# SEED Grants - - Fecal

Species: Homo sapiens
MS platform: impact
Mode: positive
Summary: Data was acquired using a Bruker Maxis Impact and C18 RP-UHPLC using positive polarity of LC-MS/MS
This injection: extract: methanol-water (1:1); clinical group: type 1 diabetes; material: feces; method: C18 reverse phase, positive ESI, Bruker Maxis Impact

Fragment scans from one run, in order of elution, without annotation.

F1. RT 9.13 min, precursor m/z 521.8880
high: 207.1183 / 322.8690 / 519.3373

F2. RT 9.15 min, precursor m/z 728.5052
high: 725.5049 / 725.8400 / 726.1740 / 728.5059 | mid: 726.5079 / 726.8426 | low: 724.9716

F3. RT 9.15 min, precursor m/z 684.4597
high: 684.4621 | mid: 366.1427 / 680.9509 / 681.4532 | low: 87.0430 / 115.0756 / 158.9650 / 337.1055 / 338.1078 / 339.1100 / 365.1383 / 367.1430 / 661.4528 / 661.9600 / 680.4739 / 680.7286 / 681.5389 / 681.9460 / 682.6113 / 682.9184

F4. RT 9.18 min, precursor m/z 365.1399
high: 90.9767 / 365.1402 | mid: 158.9655 / 226.9552 / 243.0970 / 300.9039 | low: 222.9084

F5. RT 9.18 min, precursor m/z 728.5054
high: 725.5039 / 725.8395 / 728.5054 | mid: 726.1743 / 726.5072 | low: 117.0915 / 389.2586 / 447.2956 / 505.3397 / 724.9736 / 726.8431

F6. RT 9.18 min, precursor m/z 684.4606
high: 684.4634 | mid: 661.4537 / 680.9533 / 681.4438 / 682.4609 | low: 87.0450 / 337.1094 / 339.1219 / 365.1416 / 366.1415 / 367.1448 / 632.4283 / 661.9636 / 680.4616 / 681.5154 / 681.9608 / 682.6049

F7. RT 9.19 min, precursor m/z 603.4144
high: 601.4149 / 601.4687 / 603.4138 | mid: 337.1050 / 365.1397 / 600.4066 / 600.9081 / 601.3414

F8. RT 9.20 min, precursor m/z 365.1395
high: 365.1411 | mid: 90.9772 / 158.9654 / 226.9525 / 243.1016 / 300.8879

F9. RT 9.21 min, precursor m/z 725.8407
high: 725.8395 | mid: 337.1090 | low: 117.0934 / 157.1071 / 175.1349 / 186.1256 / 233.1796 / 313.1993 / 380.2507 / 389.2571 / 438.2916 / 447.3012 / 467.3135 / 467.8166 / 496.3307 / 505.3392 / 525.3563 / 563.3832 / 621.4192 / 679.4686 / 680.4691 / 723.5100

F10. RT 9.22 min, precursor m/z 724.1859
high: 117.0924 / 175.1342 / 186.1272 / 233.1787 / 313.2026 / 331.2111 / 337.1086 / 389.2557 / 409.2648 / 438.2913 / 447.2977 / 467.3207 / 487.3302 / 496.3307 / 505.3412 / 563.3801 / 621.4230 / 679.4647 / 680.4692 | mid: 157.1217 / 273.1913 / 371.2435 / 721.9061

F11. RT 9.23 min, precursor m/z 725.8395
high: 725.8397 | mid: 337.1103 / 447.2986 | low: 117.0920 / 157.1055 / 175.1343 / 186.1252 / 226.9536 / 233.1749 / 380.2510 / 389.2556 / 409.2715 / 438.2922 / 438.7931 / 467.3150 / 467.8160 / 496.3327 / 505.3367 / 554.3793 / 563.3824 / 621.4227 / 679.4679 / 680.4693 / 723.5084

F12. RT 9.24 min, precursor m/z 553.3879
high: 553.3880 | low: 158.9691 / 240.9209 / 550.4073 / 550.6347 / 551.3401 / 551.3878 / 551.6360

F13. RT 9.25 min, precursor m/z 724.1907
high: 117.0926 / 175.1356 / 186.1244 / 313.2005 / 337.1103 / 389.2549 / 447.2988 / 467.3157 / 496.3368 / 505.3404 / 563.3801 / 621.4326 / 679.4623 / 721.4966 | mid: 157.1041 / 331.2124 / 371.2419 / 380.2513 / 448.3006 / 467.8170 / 622.4274 / 680.4670 / 721.4033 / 722.4981

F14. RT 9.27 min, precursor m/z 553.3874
high: 553.3879 | low: 158.9653 / 173.1529 / 226.9534 / 550.6293 / 551.6409

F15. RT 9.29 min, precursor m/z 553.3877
high: 553.3878 | low: 173.1531 / 550.6331

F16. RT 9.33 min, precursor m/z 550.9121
high: 173.1559 / 240.9235 / 337.1073 / 338.1127 / 339.1131 / 548.4746 / 549.3547

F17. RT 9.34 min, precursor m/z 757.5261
high: 757.5270 | low: 117.0904 / 157.1051 / 175.1350 / 184.0734 / 186.1247 / 226.9523 / 389.2540 / 447.2935 / 505.3407 / 563.3964 / 621.4219 / 695.5167 / 725.8440 / 738.5148 / 754.0030 / 754.5121 / 755.5105 / 755.5762

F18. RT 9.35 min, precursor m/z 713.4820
high: 713.4813 | mid: 525.3590 / 690.4771 | low: 108.0865 / 117.0911 / 137.1076 / 175.1345 / 351.2292 / 380.2520 / 389.2583 / 399.2183 / 409.7763 / 438.2943 / 438.7968 / 447.2991 / 467.3133 / 467.8253 / 496.3396 / 505.3381 / 563.3807 / 583.4086 / 679.4683 / 690.9788 / 709.9663 / 710.1451 / 710.4901 / 711.4874 / 711.5284

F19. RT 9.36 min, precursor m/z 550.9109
high: 337.1079 / 338.1134

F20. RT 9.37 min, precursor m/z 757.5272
high: 757.5264 | low: 117.0916 / 175.1344 / 215.1470 / 447.2943 / 505.3372 / 563.3818 / 621.4254 / 679.4637 / 755.5709

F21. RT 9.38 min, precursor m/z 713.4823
high: 713.4815 | mid: 380.2461 / 438.2868 / 447.2973 / 505.3349 / 711.4835 | low: 81.0308 / 108.0859 / 117.0932 / 157.1218 / 175.1349 / 337.1034 / 351.2314 / 389.2530 / 409.2694 / 409.7796 / 438.7997 / 467.3165 / 496.3342 / 496.8376 / 524.3473 / 525.3594 / 554.8738 / 679.4709 / 690.4752 / 690.9771 / 691.4832 / 710.4976

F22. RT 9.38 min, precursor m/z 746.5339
high: 725.5050 / 725.8407 / 726.1740 / 726.5085 | mid: 117.0914 / 175.1355 / 226.9537 / 389.2538 / 447.2949 / 505.3386 / 563.3800 / 621.4200 / 713.4867 / 713.9850 / 726.8433 / 743.4160 / 743.5220 / 744.8644 | low: 157.1123 / 186.1254 / 313.2017 / 331.2124 / 371.2424 / 679.4612 / 680.4714 / 737.5082 / 738.5099 / 743.9084

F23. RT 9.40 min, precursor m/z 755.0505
high: 99.0794 / 117.0917 / 157.1044 / 175.1336 / 186.1274 / 233.1818 / 313.2007 / 371.2462 / 389.2567 / 447.2970 / 448.2971 / 505.3401 / 563.3788 / 621.4260 / 622.4283 / 679.4598 / 737.5064 / 751.5246 / 752.5310 / 753.5192 | mid: 115.0767 / 331.2120 / 506.3455 / 725.4916 / 738.5115

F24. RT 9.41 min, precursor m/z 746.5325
high: 725.5068 / 725.8392 / 726.1713 / 726.5131 | mid: 117.0928 / 175.1335 / 233.1772 / 331.2130 / 389.2529 / 447.2964 / 505.3392 / 563.3793 / 621.4264 / 726.8452 / 744.4993 / 744.8583 | low: 99.0809 / 157.1252 / 226.9556 / 313.2010 / 390.2560 / 564.3895 / 679.4642 / 680.4634 / 737.4977 / 738.5215 / 743.0086 / 743.5115

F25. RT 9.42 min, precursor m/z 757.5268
high: 757.5262 | low: 117.0910 / 175.1349 / 186.1266 / 389.2547 / 447.2966 / 505.3412 / 563.3797 / 621.4212 / 679.4661

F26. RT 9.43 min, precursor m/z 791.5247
high: 757.5258 / 758.0286 / 758.5281 | mid: 756.5180 / 759.0264 / 759.5349 | low: 365.1424 / 725.8438 / 757.0131 / 789.2231 / 789.5681

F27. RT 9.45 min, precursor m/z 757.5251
high: 757.5259 | low: 117.0917 / 389.2570 / 447.2988 / 505.3365 / 563.3838 / 621.4203 / 679.4648

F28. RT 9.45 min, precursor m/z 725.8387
high: 725.8392 | low: 99.0820 / 117.0921 / 157.1227 / 186.1277 / 233.1782 / 313.2001 / 351.2257 / 380.2489 / 380.7500 / 389.2494 / 409.2719 / 409.7755 / 438.2908 / 438.7872 / 447.2996 / 467.3116 / 467.8149 / 496.3347 / 496.8370 / 505.3379 / 506.3406 / 525.3544 / 554.3762 / 563.3788 / 583.4006 / 621.4214 / 679.4622

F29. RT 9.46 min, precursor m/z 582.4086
high: 582.4092 | low: 173.1567 / 240.9183 / 267.1613 / 312.8770 / 330.8911 / 579.4012 / 580.4086

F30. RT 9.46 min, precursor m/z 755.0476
high: 117.0901 / 157.1059 / 175.1340 / 186.1274 / 233.1752 / 331.2111 / 337.1072 / 389.2487 / 447.2931 / 505.3362 / 506.3390 / 561.3654 / 563.3771 / 564.3836 / 621.4199 / 679.4690 / 725.8342 / 737.5118 / 738.5076 / 751.5161 / 752.5086 / 753.5355

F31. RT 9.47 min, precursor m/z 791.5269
high: 757.5258 / 758.0278 / 758.5269 | mid: 756.5126 / 757.0120 / 759.0285 / 788.0538 / 789.5696 | low: 117.0925 / 365.1359 / 680.7141 / 726.1685 / 757.3935 / 758.3631 / 759.5305 / 787.5574 / 788.5289 / 789.4523

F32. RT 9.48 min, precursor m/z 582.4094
high: 582.4091 | low: 173.1547 / 240.9204

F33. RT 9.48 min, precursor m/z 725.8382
high: 725.8386 | low: 117.0922 / 157.1239 / 175.1344 / 273.1881 / 313.2006 / 371.2426 / 380.2484 / 380.7543 / 389.2525 / 409.2706 / 409.7736 / 438.2926 / 438.7934 / 447.2976 / 467.3083 / 467.8145 / 496.3357 / 496.8379 / 505.3424 / 525.3523 / 525.8595 / 554.3767 / 554.8793 / 563.3795 / 583.3979 / 583.9027 / 621.4260

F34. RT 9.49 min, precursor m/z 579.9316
high: 115.1103 / 173.1551 / 240.9212 / 267.1603 / 308.9041 / 330.8916 / 337.1065 / 348.9002 / 576.4199 / 577.4078 / 578.4011

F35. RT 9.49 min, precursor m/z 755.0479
high: 117.0910 / 175.1335 / 186.1275 / 447.2923 / 505.3430 / 737.5013 / 751.5201 / 752.5227 / 753.5024 / 753.5427 | mid: 226.9553 / 313.1998 / 337.1078 / 338.1095 / 621.4333 / 679.4686 / 720.4985 / 725.5065 / 725.8412 / 726.1810 / 752.0042 / 752.7343

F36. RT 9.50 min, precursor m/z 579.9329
high: 59.0524 / 115.1110 / 158.9656 / 173.1547 / 226.9521 / 240.9192 / 265.1446 / 267.1592 / 308.9117 / 330.8870 / 337.1087 / 348.9025 / 398.8769 / 400.8486 / 576.4262 / 577.3884 / 578.3847

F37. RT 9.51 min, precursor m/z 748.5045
high: 725.5046 / 725.8376 / 726.1723 / 726.5076 | mid: 726.8394 / 727.1674 / 744.8540 / 745.1809 / 745.5212 | low: 175.1387 / 226.9519 / 447.2996 / 563.3856 / 678.6025 / 679.4741 / 725.4290 / 725.7406 / 725.9890 / 726.5807 / 745.8522 / 746.4838 / 746.8374 / 748.5032

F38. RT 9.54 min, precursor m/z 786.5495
high: 786.5469 | low: 117.0919 / 175.1358 / 233.1779 / 313.1999 / 365.1357 / 389.2531 / 398.8755 / 447.2965 / 505.3389 / 563.3837 / 621.4310 / 679.4773 / 717.5027 / 718.5214 / 757.5285 / 783.5621 / 783.6055 / 783.8871 / 784.5624 / 784.6116

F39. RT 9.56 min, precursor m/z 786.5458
high: 786.5468 | low: 117.0919 / 175.1360 / 186.1262 / 365.1408 / 389.2562 / 447.2965 / 505.3377 / 563.3810 / 621.4207 / 679.4662 / 717.5129 / 783.5929

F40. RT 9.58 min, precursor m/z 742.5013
high: 725.5057 / 742.5027 | mid: 226.9557 / 680.4702 / 725.8358 / 726.1605 / 738.5112 / 739.5720 | low: 157.1039 / 158.9650 / 380.2458 / 429.2863 / 433.2403 / 438.7957 / 447.2968 / 467.3152 / 505.3450 / 564.3810 / 621.4363 / 678.6048 / 679.4584 / 706.4855 / 719.5031 / 737.5098 / 739.5226 / 740.4707 / 740.5269 / 740.5873

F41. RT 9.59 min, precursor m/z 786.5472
high: 786.5473 | low: 117.0923 / 389.2548 / 447.2958 / 505.3379 / 563.3817 / 679.4639 / 717.5090 / 737.5098

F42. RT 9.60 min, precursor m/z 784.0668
high: 117.0918 / 157.1056 / 175.1349 / 186.1259 / 233.1754 / 365.1394 / 389.2543 / 447.2963 / 505.3416 / 506.3385 / 563.3803 / 621.4237 / 679.4647 / 717.5046 / 725.5021 / 725.8439 / 726.1718 / 737.5029 / 781.1892 / 781.5804 | mid: 99.0807 / 313.2028 / 331.2169 / 390.2581 / 680.4636 / 726.5103 / 738.5199 / 781.5383

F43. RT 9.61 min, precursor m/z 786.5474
high: 786.5477 | low: 117.0915 / 389.2544 / 447.2950 / 505.3391 / 563.3824 / 621.4229 / 679.4633

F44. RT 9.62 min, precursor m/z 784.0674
high: 117.0909 / 157.1244 / 175.1349 / 186.1248 / 233.1746 / 331.2109 / 389.2576 / 447.2968 / 448.3003 / 505.3361 / 563.3787 / 621.4245 / 622.4267 / 679.4645 / 725.5037 / 725.8362 / 726.1736 / 726.5032 / 737.5090 | mid: 313.2021 / 445.2784 / 680.4716 / 717.5129 / 719.5103 / 780.5109 / 781.5016

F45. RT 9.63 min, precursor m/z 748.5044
high: 725.5051 / 725.8378 / 726.1761 / 726.5059 / 745.1888 | mid: 726.8421 / 744.8503 / 745.5201 / 745.8580 | low: 226.9564 / 678.6201 / 679.6064 / 725.7507 / 727.1773 / 727.5155 / 746.1859 / 746.5140 / 748.4978

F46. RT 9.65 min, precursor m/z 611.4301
high: 611.4310 | low: 135.0067 / 200.9527 / 216.9218 / 226.9558 / 283.2602 / 337.1065 / 423.3645 / 608.1657 / 608.4154 / 608.6660 / 609.0469

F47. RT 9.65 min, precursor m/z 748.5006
high: 725.5043 / 725.8385 / 726.1719 / 726.5065 / 745.1865 | mid: 226.9543 / 678.6051 / 726.8422 / 744.8497 / 745.5176 / 745.8558 | low: 135.0039 / 725.4062 / 725.9598 / 726.7670 / 727.1707 / 745.4385 / 746.1793 / 746.4879 / 748.5001

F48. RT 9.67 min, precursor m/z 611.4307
high: 611.4302 | low: 135.0045 / 173.1545 / 337.1085

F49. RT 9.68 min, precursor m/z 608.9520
high: 115.1118 / 117.0913 / 158.9656 / 173.1561 / 265.9678 / 283.2710 / 337.1053 / 423.3653 / 605.4286 / 607.4020

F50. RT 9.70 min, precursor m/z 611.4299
high: 611.4302 | low: 173.1549 / 337.1064

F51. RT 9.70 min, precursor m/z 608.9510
high: 135.0031 / 158.9638 / 173.1557 / 226.9566 / 231.1968 / 265.9660 / 283.2699 / 337.1057 / 606.4354
